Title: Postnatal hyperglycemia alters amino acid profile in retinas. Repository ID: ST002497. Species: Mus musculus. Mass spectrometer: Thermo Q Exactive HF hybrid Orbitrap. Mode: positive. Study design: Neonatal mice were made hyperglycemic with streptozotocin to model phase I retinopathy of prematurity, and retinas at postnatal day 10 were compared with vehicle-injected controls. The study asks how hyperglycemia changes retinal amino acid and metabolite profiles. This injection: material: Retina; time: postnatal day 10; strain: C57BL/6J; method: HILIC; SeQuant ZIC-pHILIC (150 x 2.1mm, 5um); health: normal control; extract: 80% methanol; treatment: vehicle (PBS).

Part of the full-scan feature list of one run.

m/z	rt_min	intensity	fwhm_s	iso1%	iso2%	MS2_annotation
69.034	11.81	2.8e6	18	-	-
104.091	11.81	2.7e6	9	5	-
128.071	11.81	1.6e6	18	4	-
550.206	11.81	6.1e5	11	27	-
183.983	11.81	5.4e5	17	-	-
87.059	11.81	5.0e5	11	-	-
88.040	11.83	1.0e6	12	-	-
105.068	11.83	7.9e5	15	-	-
86.075	11.83	5.5e5	7	-	-
389.121	11.83	5.3e5	11	-	-
206.055	11.85	1.9e6	20	9	-
427.106	11.85	1.0e6	15	14	-
104.052	11.88	2.3e6	20	5	-
104.090	11.88	1.6e6	8	4	-
86.046	11.88	4.8e5	15	-	-
168.044	11.90	8.0e5	15	-	-
184.209	11.90	4.3e5	21	-	-
184.029	11.93	2.1e6	15	-	-
410.180	11.93	6.2e5	10	15	-
162.076	11.95	4.4e6	14	4	-
152.049	11.95	2.0e6	14	3	3
104.052	11.95	9.7e5	8	-	-
134.045	11.98	3.4e7	14	3	1
262.050	11.98	4.9e6	32	-	-
88.040	11.98	2.9e6	16	2	-
139.055	11.98	7.7e5	10	-	-
74.024	11.98	6.1e5	11	-	-
116.035	11.98	5.8e5	15	-	-
76.040	12.00	2.7e7	14	2	-
227.114	12.00	1.3e7	12	8	-	Carnosine, C9H14N4O3 [M+H]+
184.117	12.00	1.5e6	9	-	-
173.021	12.00	8.6e5	12	-	-
117.066	12.00	6.3e5	12	-	-
157.080	12.00	4.4e5	8	-	-
118.061	12.06	1.1e7	13	2	-
156.077	12.08	1.1e7	50	5	-
216.063	12.08	4.4e6	13	4	-
165.088	12.08	1.6e6	18	-	-
110.072	12.08	1.4e6	15	3	-
106.050	12.10	2.3e7	13	0	-
212.095	12.10	8.2e6	35	-	-	C7H18NO4S+
184.119	12.10	8.5e5	9	-	-
107.054	12.10	6.8e5	10	14	4
428.037	12.10	6.6e5	17	14	-
83.061	12.13	2.2e6	183	-	-
110.057	12.13	1.6e6	12	-	-
298.101	12.13	6.7e5	19	13	-
245.113	12.17	1.5e6	14	-	-
276.119	12.22	3.4e7	14	11	1	C10H18N3O6+
212.043	12.22	6.6e6	14	3	1
192.032	12.22	6.4e6	18	5	3
489.114	12.22	5.1e6	12	13	2	Citicoline, C14H27N4O11P2 [M]+
245.061	12.22	2.0e6	14	15	-
146.027	12.22	7.3e5	15	4	-
176.103	12.25	2.6e7	16	6	-
205.082	12.25	9.9e6	13	6	1	Glutamylglycine, C7H12N2O5 [M+H]+
159.076	12.25	7.6e6	15	4	-
608.089	12.25	1.3e6	16	16	5
625.116	12.25	6.3e5	15	21	5
113.071	12.25	5.7e5	15	4	4
112.051	12.25	5.4e5	16	-	-
204.087	12.25	5.2e5	16	-	-
84.045	12.25	4.7e5	19	5	-
615.155	12.35	4.6e5	14	20	6
399.144	12.40	7.2e6	19	14	3
176.067	12.42	7.2e5	11	3	-
191.066	12.42	5.9e5	14	5	-
231.097	12.49	2.1e6	16	8	1
235.092	12.60	2.1e6	14	6	1
164.008	12.63	1.3e6	19	1	-
305.027	12.65	5.9e5	12	4	-
241.049	12.65	4.5e5	15	6	4
424.064	12.70	1.1e6	11	6	2
172.072	12.70	5.5e5	16	5	-
283.045	12.72	4.5e6	13	3	1
175.082	12.72	3.1e6	15	4	-
142.026	12.74	2.7e7	15	0	1
277.096	12.74	1.9e6	13	8	4
143.030	12.76	6.4e5	14	-	-
213.098	12.76	5.2e5	93	-	-
308.091	12.80	1.8e6	61	9	4
262.103	12.80	1.2e6	11	9	-
324.059	12.83	8.3e5	12	9	-
241.031	12.87	6.9e5	18	6	15
270.064	12.90	6.3e5	18	-	-
437.134	13.03	2.7e6	13	15	3
447.068	13.21	1.1e6	12	10	2
584.089	13.37	1.7e6	12	13	3	C15H28N3O17P2+
405.009	13.37	6.8e5	14	8	2
422.036	13.39	7.3e5	14	8	2
198.097	13.42	7.0e5	17	5	-
268.102	13.44	7.6e5	12	7	-
171.113	13.46	5.8e5	130	-	-
203.052	13.51	1.6e6	19	5	1
223.075	13.51	8.7e5	14	5	3
244.079	13.51	4.4e5	19	8	-
191.066	13.53	5.2e5	12	5	-
405.161	13.58	1.0e6	12	14	2	C15H25N4O9+
364.065	13.62	2.9e6	15	9	1
334.124	13.64	4.8e5	11	11	-
291.130	13.67	2.7e6	12	9	1	C10H18N4O6 [M+H]+
327.080	13.84	2.9e6	18	10	1
631.171	13.84	1.0e6	13	22	5	C22H32N4NaO16+
277.103	13.86	2.6e7	15	11	1
305.098	13.86	1.3e7	13	11	1
148.060	13.86	2.3e6	14	4	1
350.155	13.86	2.3e6	15	12	2
581.194	13.86	6.6e5	11	22	4
299.085	13.90	7.7e5	17	10	-
427.095	13.93	4.9e6	15	12	7
449.077	13.97	7.5e5	15	11	6
104.127	14.13	5.0e5	6	-	-
104.089	14.17	5.0e5	8	-	-
74.097	14.24	4.2e6	26	4	-
104.126	14.27	1.5e6	7	-	-
709.935	14.29	4.3e5	22	-	-
238.038	14.31	6.9e5	14	-	-
104.088	14.34	2.8e6	8	-	-
104.127	14.34	9.9e5	8	-	-
104.126	14.38	3.8e6	11	7	-
242.642	14.40	2.3e6	18	28	-
104.126	14.45	4.6e6	19	6	-
104.107	14.49	3.9e8	23	0	-
105.111	14.49	2.3e7	23	0	-
613.160	14.52	6.0e6	14	21	6
104.088	14.52	4.7e6	6	6	-
307.083	14.52	3.0e6	15	23	-
104.126	14.52	2.5e6	9	10	-
635.142	14.52	6.4e5	15	26	9
290.146	14.52	4.9e5	14	9	-
105.104	14.54	1.2e6	23	-	-
104.126	14.54	1.1e6	9	-	-
104.089	14.61	3.0e6	9	-	-
263.087	14.61	5.2e5	12	9	-
104.088	14.65	3.5e6	7	4	-
104.088	14.72	1.9e6	8	7	-
126.103	14.74	1.7e6	30	5	-	C6H12N3+
104.088	14.81	9.4e5	5	-	-
104.127	14.85	6.6e5	8	-	-
131.118	14.91	1.3e6	24	4	-
142.938	14.96	5.2e5	24	-	-
104.071	15.02	6.2e5	9	-	-
215.016	15.09	3.0e6	19	5	-
104.071	15.20	6.8e5	241	4	-
156.077	15.27	1.2e6	86	5	-	histidine, C6H9N3O2 [M+H]+
175.144	16.01	5.0e6	21	8	-
203.150	16.20	8.0e6	24	8	-
128.954	16.59	8.0e5	83	-	-
86.097	16.70	1.4e6	34	5	-
298.187	16.80	5.4e5	18	11	-
383.129	16.94	3.4e6	13	13	2
322.077	17.01	3.4e7	14	12	2	C11H16NO10+
344.058	17.01	1.2e7	19	12	2	C11H15NNaO10+
189.160	17.01	8.9e6	19	10	1
665.129	17.01	7.3e6	14	23	6
367.134	17.01	5.0e6	15	13	2
304.066	17.01	1.6e6	12	11	2
660.173	17.01	8.0e5	11	24	6
339.103	17.01	6.7e5	12	10	-
276.071	17.01	4.7e5	12	10	-
360.032	17.10	6.1e5	19	11	8
366.040	17.14	5.0e5	27	13	-
161.128	17.14	4.5e5	23	-	-
100.113	17.16	2.0e6	47	6	-	C6H14N+
116.071	17.62	2.5e6	28	5	-
133.097	17.65	4.5e6	28	5	-
115.087	17.65	5.6e5	26	4	-
189.135	18.02	7.0e5	21	5	-
161.128	18.09	4.0e6	22	7	-	N-Methyllysine, C7H16N2O2 [M+H]+
137.071	18.25	4.9e6	29	7	-
246.181	18.34	1.3e7	24	12	-
123.594	18.34	9.2e5	21	-	-
128.954	18.53	1.1e6	107	-	-
169.095	19.17	2.9e6	27	4	-
358.200	19.17	6.6e5	24	13	5
147.113	19.19	3.6e7	24	7	-
130.086	19.19	9.0e6	23	6	-
191.077	19.19	1.1e6	31	-	-
191.102	19.19	9.4e5	22	5	-
137.103	19.19	4.7e5	22	-	-
84.081	19.21	3.0e6	26	5	-
155.127	19.21	2.7e6	23	-	-
175.119	20.13	3.4e7	34	7	-
197.101	20.15	6.6e5	24	-	-
185.127	20.22	9.0e6	31	-	-
176.116	20.22	4.8e5	30	-	-
139.018	20.63	4.3e5	421	-	-
189.135	20.67	2.6e6	25	6	-	Homoarginine, C7H16N4O2 [M+H]+
128.953	24.55	2.3e7	24	1	1
168.946	24.55	4.3e6	21	1	1
234.918	24.55	2.3e6	26	2	1
106.972	24.55	1.2e6	25	-	-
274.910	24.55	8.5e5	37	2	1
296.918	24.55	8.4e5	27	3	2
318.900	24.55	5.0e5	36	3	-
274.936	24.55	4.4e5	23	4	-
105.043	24.58	5.4e5	35	3	-
184.920	24.91	4.7e5	13	-	-
144.927	24.94	2.3e6	14	1	6
78.956	25.01	1.2e6	49	-	-
160.901	25.30	3.0e6	49	1	-
176.875	25.41	4.1e7	25	1	22
94.930	25.41	3.1e7	31	-	-
96.928	25.41	5.1e6	29	-	-
338.832	25.41	2.4e6	21	3	27
314.787	25.41	2.1e6	21	2	32
438.788	25.41	1.2e6	20	5	31
79.990	25.41	1.1e6	28	-	-
180.871	25.41	6.6e5	24	-	-
234.840	25.41	6.0e5	21	-	-
638.701	25.41	5.8e5	19	7	48
276.831	25.43	3.0e6	22	2	28
232.842	25.43	2.4e6	21	-	-
376.787	25.43	1.9e6	21	4	37
476.744	25.43	6.7e5	21	7	43
538.745	25.43	6.3e5	18	6	42
238.875	25.43	5.8e5	24	4	21
138.919	25.45	2.1e6	28	1	12
250.051	25.47	1.1e6	50	-	-
144.928	26.18	1.1e6	43	1	6
